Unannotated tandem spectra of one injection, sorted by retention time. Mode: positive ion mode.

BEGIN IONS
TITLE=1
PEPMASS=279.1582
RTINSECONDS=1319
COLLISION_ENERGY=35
111.0492 4
149.0316 56
167.0654 30
201.1262 6
202.1608 3
204.9574 100
223.2437 6
237.8811 74
243.2926 4
261.0299 43
END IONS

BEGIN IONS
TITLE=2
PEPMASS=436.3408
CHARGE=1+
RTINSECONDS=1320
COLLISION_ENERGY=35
391.2160 100
394.9388 3
395.7075 3
410.8316 2
415.5039 4
417.9615 6
418.9456 5
END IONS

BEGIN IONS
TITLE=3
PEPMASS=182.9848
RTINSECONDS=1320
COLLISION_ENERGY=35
141.8653 100
165.0314 3
END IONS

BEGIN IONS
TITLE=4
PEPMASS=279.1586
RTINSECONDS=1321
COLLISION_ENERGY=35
149.0829 33
167.0949 32
204.8472 100
221.0279 4
223.1319 8
232.9359 3
235.1986 3
238.1033 50
261.0167 24
264.0031 4
END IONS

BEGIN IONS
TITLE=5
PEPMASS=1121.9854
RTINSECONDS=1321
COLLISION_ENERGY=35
567.1503 4
778.0427 11
779.2050 7
790.2051 5
878.1401 31
878.9331 9
890.1981 30
891.2191 5
990.2515 100
991.2616 7
END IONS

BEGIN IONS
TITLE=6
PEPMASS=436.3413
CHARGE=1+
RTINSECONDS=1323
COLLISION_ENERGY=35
149.0247 4
391.0148 100
395.0105 5
418.1930 2
END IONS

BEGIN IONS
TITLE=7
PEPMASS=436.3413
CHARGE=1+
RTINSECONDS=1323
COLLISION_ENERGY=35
292.1039 5
391.8800 100
393.0113 10
393.8704 10
395.9568 11
406.8984 12
414.3784 7
418.9457 31
419.9115 12
429.9046 9
END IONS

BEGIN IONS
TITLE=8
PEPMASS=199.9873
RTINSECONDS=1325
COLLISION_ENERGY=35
97.1189 2
122.1226 2
158.8833 100
181.8406 6
END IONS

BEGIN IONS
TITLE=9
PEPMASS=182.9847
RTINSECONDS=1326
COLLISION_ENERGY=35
141.9347 100
165.0197 3
END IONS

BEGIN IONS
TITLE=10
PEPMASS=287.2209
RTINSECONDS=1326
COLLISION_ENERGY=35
199.1659 13
223.0359 32
225.1397 35
227.1725 14
231.1081 15
245.9434 26
260.1861 12
269.0738 100
271.1422 18
275.1341 19
END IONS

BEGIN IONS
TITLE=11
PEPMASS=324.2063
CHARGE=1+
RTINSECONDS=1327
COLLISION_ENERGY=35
212.1218 3
268.2154 100
END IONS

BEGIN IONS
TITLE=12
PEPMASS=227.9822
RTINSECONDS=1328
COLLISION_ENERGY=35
116.1463 2
186.9429 100
210.0638 11
211.0998 2
END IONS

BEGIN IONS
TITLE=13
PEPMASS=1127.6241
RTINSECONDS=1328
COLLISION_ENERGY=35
1083.4290 63
1084.6995 100
1109.4148 67
END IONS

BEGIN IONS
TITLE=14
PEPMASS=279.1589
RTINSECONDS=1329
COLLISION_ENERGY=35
149.0430 64
166.9365 34
201.0812 8
204.9586 100
233.0977 8
237.7768 98
243.2631 11
255.7159 6
261.0316 30
270.1871 6
END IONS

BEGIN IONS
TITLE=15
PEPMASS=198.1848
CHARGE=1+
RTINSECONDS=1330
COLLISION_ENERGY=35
69.0574 49
80.9849 47
82.9454 100
94.9613 62
96.9899 89
107.0216 70
110.9855 38
113.9486 34
121.0467 53
180.0142 40
END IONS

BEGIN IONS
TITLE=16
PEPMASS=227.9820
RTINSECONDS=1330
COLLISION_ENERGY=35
139.1665 3
186.9278 100
209.8217 8
211.9962 2
END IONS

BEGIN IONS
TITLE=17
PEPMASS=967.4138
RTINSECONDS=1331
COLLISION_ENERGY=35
850.7039 88
908.3934 43
921.0388 100
923.2439 38
939.2095 57
948.5583 98
END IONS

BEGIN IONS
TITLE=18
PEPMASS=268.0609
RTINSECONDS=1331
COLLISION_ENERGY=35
184.1404 2
211.2709 4
212.0991 100
226.9729 11
239.9990 3
244.9241 4
249.1614 2
250.0908 18
252.1273 8
END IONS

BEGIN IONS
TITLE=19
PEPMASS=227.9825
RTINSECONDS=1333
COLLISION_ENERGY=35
186.9494 100
210.0796 20
211.9032 6
216.2408 3
END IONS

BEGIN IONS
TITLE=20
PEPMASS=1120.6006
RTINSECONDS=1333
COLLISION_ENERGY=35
678.1804 96
1065.2759 100
END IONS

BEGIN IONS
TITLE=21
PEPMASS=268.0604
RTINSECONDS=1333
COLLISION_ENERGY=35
184.1027 3
212.1310 100
226.9716 6
249.9384 22
252.1748 4
END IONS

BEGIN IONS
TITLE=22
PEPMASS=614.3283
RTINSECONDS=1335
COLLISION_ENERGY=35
265.9025 20
309.2507 31
511.9435 61
565.6306 40
570.9525 34
577.0350 27
578.9796 56
595.9092 93
597.0636 100
598.6963 35
END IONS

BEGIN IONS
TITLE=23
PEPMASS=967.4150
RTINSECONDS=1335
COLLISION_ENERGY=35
949.0241 100
END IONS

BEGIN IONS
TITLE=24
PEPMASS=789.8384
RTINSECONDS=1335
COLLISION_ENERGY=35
701.9943 98
745.8098 100
759.9195 63
763.7216 28
776.8583 12
END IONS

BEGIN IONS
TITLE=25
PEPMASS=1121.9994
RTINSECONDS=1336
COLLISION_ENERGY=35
666.1379 7
678.2394 8
778.2733 16
790.3392 4
858.3434 9
878.2952 14
890.2048 27
891.1669 12
990.1345 100
991.2133 14
END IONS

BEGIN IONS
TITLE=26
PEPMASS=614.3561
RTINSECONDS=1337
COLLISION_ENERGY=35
490.1391 18
499.7061 29
509.3049 39
542.9642 51
568.7496 38
572.7638 23
595.7809 100
596.7531 67
598.1185 63
605.6494 45
END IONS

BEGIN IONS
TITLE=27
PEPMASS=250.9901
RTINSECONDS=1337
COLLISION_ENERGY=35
117.0360 14
136.0316 13
174.0461 7
174.9584 31
181.0416 7
208.9984 40
210.0322 38
227.8483 7
233.0265 100
235.0160 19
END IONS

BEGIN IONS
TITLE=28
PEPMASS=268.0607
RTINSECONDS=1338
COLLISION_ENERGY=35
163.0509 2
212.1074 100
226.9459 17
240.0331 2
249.0704 4
250.0095 17
252.1266 8
END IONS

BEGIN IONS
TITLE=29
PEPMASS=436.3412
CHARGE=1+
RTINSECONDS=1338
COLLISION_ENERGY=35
149.9540 7
323.2078 7
345.3167 7
378.2584 12
390.9030 42
392.0588 100
392.8828 8
393.8703 9
395.9286 8
418.9486 22
END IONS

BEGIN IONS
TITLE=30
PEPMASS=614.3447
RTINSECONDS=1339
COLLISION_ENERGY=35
388.1659 21
483.1727 29
536.4127 36
555.2213 64
572.5911 17
573.8217 48
585.2055 68
595.7637 100
596.9563 18
605.0405 44
END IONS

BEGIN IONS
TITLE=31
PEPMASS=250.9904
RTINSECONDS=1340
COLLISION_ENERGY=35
116.9386 10
136.0523 9
175.0731 21
179.9561 6
181.1365 7
209.0097 25
209.9340 37
227.8984 7
232.9061 100
234.8081 18
END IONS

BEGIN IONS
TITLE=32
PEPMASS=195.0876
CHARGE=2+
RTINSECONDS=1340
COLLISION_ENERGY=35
88.9767 13
106.9637 2
109.9095 3
132.9940 12
138.0028 100
151.1472 7
163.0051 3
176.8795 58
END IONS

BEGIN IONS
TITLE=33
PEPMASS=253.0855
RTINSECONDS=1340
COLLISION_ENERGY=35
98.9354 19
150.9147 33
174.8919 7
176.9551 9
197.1326 25
208.8898 8
211.1621 18
211.9950 13
225.1682 20
234.8591 100
END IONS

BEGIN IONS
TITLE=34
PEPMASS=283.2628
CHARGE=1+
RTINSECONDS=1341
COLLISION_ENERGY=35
88.9548 7
94.9158 12
132.9267 16
134.9905 17
149.1635 8
177.0256 17
247.2793 39
265.0715 100
265.9319 8
267.0881 23
END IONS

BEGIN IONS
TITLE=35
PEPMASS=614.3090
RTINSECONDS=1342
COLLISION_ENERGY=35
178.1385 20
351.0030 33
355.4064 21
454.1191 24
515.3203 35
566.7822 35
569.5413 17
570.9092 23
596.0451 100
597.8474 36
END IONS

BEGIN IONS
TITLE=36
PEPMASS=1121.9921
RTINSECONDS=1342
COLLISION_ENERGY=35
666.0623 6
678.4393 4
758.1865 7
778.2213 16
878.0645 27
879.1082 8
890.1333 23
891.1829 16
990.0732 100
991.2494 5
END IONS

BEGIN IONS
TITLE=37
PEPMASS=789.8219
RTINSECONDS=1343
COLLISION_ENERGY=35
732.0143 28
733.6165 86
747.6446 51
753.4014 54
769.9232 33
771.7204 100
END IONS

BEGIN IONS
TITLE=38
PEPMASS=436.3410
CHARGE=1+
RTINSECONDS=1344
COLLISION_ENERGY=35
149.0376 7
278.8715 5
390.3694 15
391.0986 100
394.7932 7
417.9243 5
END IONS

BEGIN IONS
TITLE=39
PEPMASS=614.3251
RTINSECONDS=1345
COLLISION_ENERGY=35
426.7949 15
497.0699 35
567.8306 12
568.4501 17
572.9070 34
581.9865 33
585.4609 30
595.8872 78
596.8309 20
604.9678 100
END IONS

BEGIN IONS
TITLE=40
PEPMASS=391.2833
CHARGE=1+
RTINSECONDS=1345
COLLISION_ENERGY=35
148.9935 100
150.0488 30
168.0015 14
278.9747 33
280.0940 22
291.9683 14
345.7681 17
351.0129 26
373.7628 25
375.0889 17
END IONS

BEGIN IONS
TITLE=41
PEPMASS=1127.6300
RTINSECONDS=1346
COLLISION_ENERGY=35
704.6678 100
1111.8458 42
END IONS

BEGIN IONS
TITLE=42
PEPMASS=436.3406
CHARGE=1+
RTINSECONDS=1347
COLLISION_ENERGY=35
149.0655 7
228.0920 2
278.8196 5
370.9417 4
391.1179 100
392.9908 4
394.4405 3
395.0440 11
417.9509 11
419.1556 5
END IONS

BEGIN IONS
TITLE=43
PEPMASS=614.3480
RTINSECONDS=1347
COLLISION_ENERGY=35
256.7809 12
509.5772 18
558.9523 13
567.7355 28
582.7308 27
592.0611 14
596.0723 100
596.9423 50
599.2544 19
601.6398 37
END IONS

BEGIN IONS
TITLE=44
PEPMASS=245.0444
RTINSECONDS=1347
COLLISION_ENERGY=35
145.1896 5
167.0341 6
187.0240 13
204.0696 19
205.1506 7
215.0087 8
216.9794 8
225.1078 6
226.9276 100
228.9297 8
END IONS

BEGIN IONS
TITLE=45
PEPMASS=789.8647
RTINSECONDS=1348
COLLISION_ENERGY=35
629.6069 63
719.5706 95
744.7901 46
752.8038 100
762.9163 53
764.6307 46
768.8531 55
771.9641 31
772.5836 72
776.5486 52
END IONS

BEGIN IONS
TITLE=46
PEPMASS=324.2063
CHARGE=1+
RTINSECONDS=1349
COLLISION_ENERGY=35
212.1664 3
268.1536 100
END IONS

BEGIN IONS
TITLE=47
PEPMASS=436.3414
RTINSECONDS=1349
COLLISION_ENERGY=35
260.1373 3
391.0240 100
418.1476 2
END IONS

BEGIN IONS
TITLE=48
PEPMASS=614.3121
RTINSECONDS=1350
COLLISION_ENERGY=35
435.1075 31
568.7928 100
570.7256 61
572.8488 69
574.0339 42
578.0375 41
584.9870 38
591.9244 79
595.8859 68
596.6769 48
END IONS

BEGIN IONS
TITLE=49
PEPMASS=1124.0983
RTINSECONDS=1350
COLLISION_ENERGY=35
433.0906 29
666.3135 12
767.3951 63
778.5592 34
879.2288 44
880.4039 23
892.2081 14
991.0663 26
992.3325 100
1105.5175 13
END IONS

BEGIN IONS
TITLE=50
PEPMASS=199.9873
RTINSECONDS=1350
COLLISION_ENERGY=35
83.9860 3
111.0987 4
158.9076 100
181.9845 5
END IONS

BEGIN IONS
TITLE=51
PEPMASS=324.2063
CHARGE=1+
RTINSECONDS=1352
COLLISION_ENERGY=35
212.0826 3
268.1855 100
END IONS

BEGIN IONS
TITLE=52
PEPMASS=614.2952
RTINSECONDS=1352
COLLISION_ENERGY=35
484.1219 25
509.5025 31
527.1149 24
557.2798 22
568.7141 55
577.9390 40
586.8755 30
588.6402 76
596.0012 53
596.9445 100
END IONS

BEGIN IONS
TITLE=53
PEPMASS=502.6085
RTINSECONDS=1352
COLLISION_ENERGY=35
283.2610 7
299.9974 3
429.5154 22
457.2891 21
458.0605 8
460.9506 15
471.0418 14
483.3329 14
484.0518 57
484.7729 100
END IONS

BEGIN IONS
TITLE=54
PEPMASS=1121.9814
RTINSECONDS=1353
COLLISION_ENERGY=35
666.2115 7
676.4379 7
778.1627 22
790.3311 6
791.1975 4
878.1064 30
890.1234 29
891.2542 4
990.2572 100
991.2830 29
END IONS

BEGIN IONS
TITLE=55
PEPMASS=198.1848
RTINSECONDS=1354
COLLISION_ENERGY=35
68.9471 41
80.9688 60
83.1133 70
92.9943 50
95.0065 50
97.0848 100
107.0329 59
111.0935 35
114.0269 32
121.0771 42
END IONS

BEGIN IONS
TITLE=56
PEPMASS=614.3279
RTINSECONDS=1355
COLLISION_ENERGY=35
263.2850 25
523.7997 55
551.6970 83
552.7546 100
569.9026 76
571.6940 22
572.5589 64
578.9583 56
595.8914 38
596.7853 59
END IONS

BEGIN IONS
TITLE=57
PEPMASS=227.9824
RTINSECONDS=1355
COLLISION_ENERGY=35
186.9050 100
209.9194 14
211.1189 2
END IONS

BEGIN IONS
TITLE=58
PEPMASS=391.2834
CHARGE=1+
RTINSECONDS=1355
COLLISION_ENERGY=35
149.0034 100
150.0808 34
167.0831 12
279.1031 12
279.8640 29
302.9846 10
364.3022 13
368.8784 12
374.0242 27
378.1481 10
END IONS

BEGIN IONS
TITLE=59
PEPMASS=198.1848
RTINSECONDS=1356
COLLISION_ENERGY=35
68.9526 49
81.0352 45
83.0777 81
92.9718 35
94.9756 57
96.9893 100
100.0562 40
107.0680 59
111.0831 39
121.1159 55
END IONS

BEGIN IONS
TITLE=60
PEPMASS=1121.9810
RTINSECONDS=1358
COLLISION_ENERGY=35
678.0177 4
778.0956 16
790.0776 5
866.1864 6
878.1052 20
879.0601 4
890.0684 19
891.0811 5
990.0552 100
991.0642 16
END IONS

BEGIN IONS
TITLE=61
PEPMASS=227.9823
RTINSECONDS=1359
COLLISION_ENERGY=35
186.9546 100
191.2141 3
210.0237 12
212.1656 2
END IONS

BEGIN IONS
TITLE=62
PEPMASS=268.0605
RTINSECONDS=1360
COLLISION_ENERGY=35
165.9792 3
182.1948 3
212.0921 100
226.9858 11
239.9935 4
244.9735 3
250.0207 23
252.1961 6
END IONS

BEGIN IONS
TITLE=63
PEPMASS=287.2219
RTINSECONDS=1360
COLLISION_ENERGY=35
199.0483 15
222.9769 13
225.0439 49
240.8066 10
245.8262 28
259.1073 13
268.9627 100
269.9497 15
271.0342 26
272.1481 12
END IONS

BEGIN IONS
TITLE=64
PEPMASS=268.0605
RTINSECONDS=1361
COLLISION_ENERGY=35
84.8730 2
212.1220 100
226.9282 15
232.0276 2
249.2033 2
249.9724 18
252.1426 8
END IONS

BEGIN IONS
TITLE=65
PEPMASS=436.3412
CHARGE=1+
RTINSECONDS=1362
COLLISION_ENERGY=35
149.0530 10
260.2571 4
390.9833 41
392.1770 100
396.0826 10
397.3216 4
398.8805 5
409.0958 7
417.3780 4
419.1634 22
END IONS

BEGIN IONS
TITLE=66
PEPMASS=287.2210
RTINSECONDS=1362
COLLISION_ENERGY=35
124.8579 48
163.1148 39
188.8720 29
199.0562 44
225.0758 91
241.1738 45
245.9010 43
269.1226 91
270.9971 100
272.8838 31
END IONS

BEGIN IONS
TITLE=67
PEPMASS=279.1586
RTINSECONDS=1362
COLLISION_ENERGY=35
149.0055 43
166.9926 31
201.1370 4
204.9280 100
217.1140 5
233.0367 5
237.8300 76
251.2067 6
255.7850 10
261.0129 30
END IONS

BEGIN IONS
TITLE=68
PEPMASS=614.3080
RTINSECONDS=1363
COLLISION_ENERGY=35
487.8502 8
498.2744 9
524.6910 16
560.1318 24
567.7968 53
568.6418 74
570.2411 14
577.7059 9
595.9332 100
598.9341 8
END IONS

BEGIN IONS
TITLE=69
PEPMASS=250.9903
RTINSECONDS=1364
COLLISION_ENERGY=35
117.0569 12
136.0018 12
174.8756 22
181.0488 7
208.8901 24
209.8652 26
226.8324 11
227.8751 7
232.9970 100
234.9900 15
END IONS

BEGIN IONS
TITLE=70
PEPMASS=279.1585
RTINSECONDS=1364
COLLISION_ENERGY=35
100.9424 3
148.9471 29
167.0610 24
204.8076 100
205.9042 2
209.2166 3
221.1939 3
238.0030 40
251.1676 2
261.0327 29
END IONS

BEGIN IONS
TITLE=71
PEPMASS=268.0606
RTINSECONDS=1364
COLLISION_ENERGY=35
168.9385 3
182.8606 3
212.1455 100
223.2202 4
227.0559 13
239.7800 3
245.0195 2
249.3002 8
250.0397 11
END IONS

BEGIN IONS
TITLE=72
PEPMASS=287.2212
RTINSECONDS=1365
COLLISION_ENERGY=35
124.9803 28
186.9330 20
189.1265 22
198.9724 21
222.9340 25
224.8755 48
245.9007 34
269.1724 100
270.9634 44
272.8908 29
END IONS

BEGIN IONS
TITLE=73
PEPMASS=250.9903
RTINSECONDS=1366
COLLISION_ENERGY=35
116.8716 16
136.0304 16
172.9804 7
175.0387 38
207.0092 9
208.9762 36
210.0231 41
226.9005 7
232.9741 100
235.0202 20
END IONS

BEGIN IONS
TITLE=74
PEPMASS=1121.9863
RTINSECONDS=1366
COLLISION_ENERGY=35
666.2136 8
767.0653 5
778.1567 15
779.1993 6
790.1728 6
878.0587 25
890.2080 24
969.9871 5
990.1354 100
991.1355 11
END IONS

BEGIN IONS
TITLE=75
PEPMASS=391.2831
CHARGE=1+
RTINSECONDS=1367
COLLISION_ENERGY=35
149.0639 100
150.0901 21
166.9939 36
279.0539 51
280.1493 26
302.9440 30
345.9134 26
351.0143 16
368.7922 27
373.7984 64
END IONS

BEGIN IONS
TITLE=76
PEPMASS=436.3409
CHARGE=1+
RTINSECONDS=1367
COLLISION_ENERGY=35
294.9919 4
365.0720 5
386.9931 4
391.0237 48
392.1143 100
396.0821 16
401.3670 3
408.8889 6
419.0288 27
420.4225 4
END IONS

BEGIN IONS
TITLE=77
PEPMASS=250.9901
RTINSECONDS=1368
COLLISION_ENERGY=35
116.9461 10
133.1160 7
175.1525 9
192.9034 6
208.8999 42
209.9167 49
226.9330 9
228.0015 15
233.1047 100
235.0131 20
END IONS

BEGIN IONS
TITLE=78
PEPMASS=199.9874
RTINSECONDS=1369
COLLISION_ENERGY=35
83.0031 2
110.9989 5
112.0196 2
158.8656 100
181.1141 3
182.0384 6
END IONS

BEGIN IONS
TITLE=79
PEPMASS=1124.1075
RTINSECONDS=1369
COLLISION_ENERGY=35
566.9917 52
892.5116 100
1031.2786 28
END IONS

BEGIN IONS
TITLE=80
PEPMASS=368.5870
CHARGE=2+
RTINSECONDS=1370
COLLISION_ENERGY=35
175.1692 6
279.7178 7
325.2576 9
327.1269 100
328.1060 19
340.4890 21
350.0242 50
351.0004 23
353.0129 6
436.8089 5
END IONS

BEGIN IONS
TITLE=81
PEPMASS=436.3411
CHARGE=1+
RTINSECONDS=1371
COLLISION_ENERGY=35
149.0322 3
166.9776 3
278.8919 4
390.4618 18
391.0670 100
395.1321 6
415.2478 5
417.9061 6
419.0399 5
END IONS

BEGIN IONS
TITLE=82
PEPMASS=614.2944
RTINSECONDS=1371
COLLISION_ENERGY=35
226.9972 26
314.1636 50
497.1196 33
555.0176 26
568.7543 13
572.6964 89
573.8932 22
578.0302 33
596.1098 100
599.1067 70
END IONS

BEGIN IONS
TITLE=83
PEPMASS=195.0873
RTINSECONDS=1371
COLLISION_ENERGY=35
88.9100 10
109.9991 4
133.0387 9
138.0820 100
139.0154 2
151.1172 7
176.9621 54
178.9659 2
END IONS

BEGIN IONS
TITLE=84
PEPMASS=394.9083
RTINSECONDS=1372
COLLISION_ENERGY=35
148.1503 11
240.1846 11
256.7476 24
349.1208 12
353.7874 100
367.0838 12
372.2095 28
377.0096 61
379.9942 26
384.7867 17
END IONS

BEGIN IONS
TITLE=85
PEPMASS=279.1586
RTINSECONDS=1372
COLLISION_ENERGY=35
148.9312 27
166.9646 28
204.2556 8
204.9976 100
233.2705 3
235.1799 3
237.9698 41
255.3116 3
260.9648 43
264.0003 3
END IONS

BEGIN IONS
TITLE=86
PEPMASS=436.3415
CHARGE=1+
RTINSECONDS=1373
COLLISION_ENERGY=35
332.2120 2
390.3970 8
391.0580 100
394.7794 3
417.9093 8
419.1938 3
END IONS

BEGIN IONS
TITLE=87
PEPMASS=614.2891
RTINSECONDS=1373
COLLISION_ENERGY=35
347.2000 30
355.1150 22
372.1774 18
409.9557 28
502.2780 28
552.3128 18
556.6547 28
569.4409 53
595.9567 100
597.3906 24
END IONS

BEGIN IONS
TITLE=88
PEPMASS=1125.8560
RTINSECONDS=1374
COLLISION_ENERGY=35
1018.6025 22
1106.2874 100
END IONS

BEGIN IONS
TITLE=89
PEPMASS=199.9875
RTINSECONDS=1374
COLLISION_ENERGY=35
68.9004 2
83.0955 2
84.0622 2
97.0522 2
98.1029 2
111.0668 4
158.8294 100
END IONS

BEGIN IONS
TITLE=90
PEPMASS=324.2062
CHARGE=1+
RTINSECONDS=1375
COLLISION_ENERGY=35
212.1285 3
268.1805 100
END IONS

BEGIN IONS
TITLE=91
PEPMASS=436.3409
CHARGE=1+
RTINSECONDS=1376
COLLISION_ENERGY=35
149.0805 4
259.9495 3
260.9829 2
279.2199 3
391.1097 100
394.8398 4
395.4560 3
417.9109 10
419.0087 3
END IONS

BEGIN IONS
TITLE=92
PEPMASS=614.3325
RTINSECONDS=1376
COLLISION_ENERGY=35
402.4665 14
478.8928 18
507.4213 24
567.8404 62
570.6763 7
572.8384 100
577.9014 7
589.8946 18
596.0121 42
599.5842 7
END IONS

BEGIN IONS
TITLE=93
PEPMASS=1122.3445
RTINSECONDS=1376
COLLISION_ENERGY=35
634.0918 6
777.9843 10
870.1561 3
878.1072 20
879.2799 8
890.0729 42
890.8958 4
990.1172 100
991.1708 20
1008.1678 4
END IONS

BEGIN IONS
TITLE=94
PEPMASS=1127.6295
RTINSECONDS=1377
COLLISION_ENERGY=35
1065.4742 24
1110.6595 26
1112.3853 100
END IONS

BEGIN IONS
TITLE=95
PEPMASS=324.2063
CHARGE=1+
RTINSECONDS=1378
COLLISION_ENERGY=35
212.1423 3
268.1580 100
END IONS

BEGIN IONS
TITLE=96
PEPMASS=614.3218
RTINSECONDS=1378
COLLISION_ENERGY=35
418.9123 7
463.0275 10
530.6076 22
568.0713 49
570.9476 14
573.8041 16
586.8332 7
595.8046 100
596.7093 13
606.4807 7
END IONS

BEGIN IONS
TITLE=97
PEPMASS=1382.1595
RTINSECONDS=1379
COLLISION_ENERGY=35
1346.5220 65
1366.6938 100
END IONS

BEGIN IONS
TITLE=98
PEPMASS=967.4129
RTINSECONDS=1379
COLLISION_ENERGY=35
839.5781 27
842.1908 21
885.7888 29
911.2260 43
925.9094 92
935.6190 100
942.1324 29
END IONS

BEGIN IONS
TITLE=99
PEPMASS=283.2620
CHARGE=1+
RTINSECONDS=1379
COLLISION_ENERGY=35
88.9876 9
94.9849 14
132.9898 13
135.1299 9
177.0078 18
195.1883 11
247.2653 38
265.1610 100
266.2315 10
267.1224 9
END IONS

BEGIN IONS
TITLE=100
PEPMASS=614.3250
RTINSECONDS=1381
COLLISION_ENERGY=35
533.2112 17
568.1163 7
573.0164 11
596.3589 100
597.3670 25
END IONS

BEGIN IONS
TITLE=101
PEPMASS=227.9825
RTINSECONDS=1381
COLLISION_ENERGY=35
149.9241 3
186.9578 100
210.0249 7
211.9165 7
END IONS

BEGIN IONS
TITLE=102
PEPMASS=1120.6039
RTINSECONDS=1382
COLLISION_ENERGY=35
664.3047 83
1046.1073 34
1102.7808 100
END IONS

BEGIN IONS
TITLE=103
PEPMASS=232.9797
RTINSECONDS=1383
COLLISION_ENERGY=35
176.9172 4
191.8616 100
194.9369 3
209.8758 18
217.9955 14
END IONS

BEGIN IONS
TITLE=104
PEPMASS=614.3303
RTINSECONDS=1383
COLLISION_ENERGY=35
403.9260 85
525.0536 40
551.5209 37
567.8134 100
570.7062 44
573.9164 31
575.9301 59
590.1713 63
596.0829 83
604.9911 44
END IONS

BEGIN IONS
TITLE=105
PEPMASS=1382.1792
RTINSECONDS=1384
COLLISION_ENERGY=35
1099.9877 100
END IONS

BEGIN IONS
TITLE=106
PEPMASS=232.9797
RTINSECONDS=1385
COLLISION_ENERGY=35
176.9480 3
191.8416 100
194.9328 3
209.8018 20
217.9418 15
END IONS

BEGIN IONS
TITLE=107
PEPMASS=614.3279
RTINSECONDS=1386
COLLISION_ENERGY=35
463.0329 45
485.2413 21
567.9421 10
572.6190 28
577.5878 58
588.9392 34
596.0825 100
596.8830 93
END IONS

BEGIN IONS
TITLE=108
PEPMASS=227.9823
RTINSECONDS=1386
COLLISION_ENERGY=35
186.8831 100
192.1260 2
210.0480 17
212.0204 3
END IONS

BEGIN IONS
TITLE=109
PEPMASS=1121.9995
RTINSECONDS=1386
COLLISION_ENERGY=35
666.1334 8
678.3074 4
766.3544 4
778.0833 10
877.9637 15
890.1331 14
891.2388 5
970.3208 5
990.1383 100
991.2783 6
END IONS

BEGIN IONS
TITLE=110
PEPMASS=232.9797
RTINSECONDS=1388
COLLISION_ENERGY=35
176.9450 3
191.8900 100
194.8761 2
209.8353 17
217.9301 13
END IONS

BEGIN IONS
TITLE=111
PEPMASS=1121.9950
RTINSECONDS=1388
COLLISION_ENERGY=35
667.2246 4
746.2462 3
778.1887 8
790.4180 3
799.2601 4
878.0092 9
879.1882 7
890.0658 24
990.1301 100
991.1425 6
END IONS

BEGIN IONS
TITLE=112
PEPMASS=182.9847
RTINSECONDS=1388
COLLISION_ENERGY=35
141.8372 100
165.0715 3
END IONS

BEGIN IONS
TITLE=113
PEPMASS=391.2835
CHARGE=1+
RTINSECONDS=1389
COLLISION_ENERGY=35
148.9822 100
150.0342 31
167.1445 9
250.3016 10
260.8430 13
279.8621 33
347.1132 7
348.8343 12
350.8460 11
374.0416 14
END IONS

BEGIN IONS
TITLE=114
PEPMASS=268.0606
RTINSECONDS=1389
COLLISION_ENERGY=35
212.1251 100
223.2598 2
226.9441 17
244.8176 3
249.8045 28
252.1527 5
253.0353 4
END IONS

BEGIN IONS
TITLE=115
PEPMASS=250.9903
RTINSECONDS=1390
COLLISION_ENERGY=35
116.9741 13
137.0937 7
174.1964 16
175.0777 23
208.9033 52
209.8966 74
227.8632 18
232.9372 100
235.0157 10
236.0989 8
END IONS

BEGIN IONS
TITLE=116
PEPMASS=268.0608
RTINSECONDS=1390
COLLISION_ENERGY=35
109.1229 3
182.0353 2
198.0164 2
212.1651 100
226.9555 9
239.8857 2
244.8791 4
250.0121 25
252.0950 2
END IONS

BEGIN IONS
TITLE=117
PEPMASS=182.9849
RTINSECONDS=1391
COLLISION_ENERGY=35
141.8838 100
164.9846 4
END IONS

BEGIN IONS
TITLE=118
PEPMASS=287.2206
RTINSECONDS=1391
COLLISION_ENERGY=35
199.0429 21
204.1619 8
213.2084 10
215.1786 8
223.0972 17
225.0130 30
242.9614 11
246.0090 23
269.0443 100
270.9326 38
END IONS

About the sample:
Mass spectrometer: LTQ-FT (Thermo Fisher Scientific)
Run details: blank or medium control
Study: LC-MS analysis of parsley
Repository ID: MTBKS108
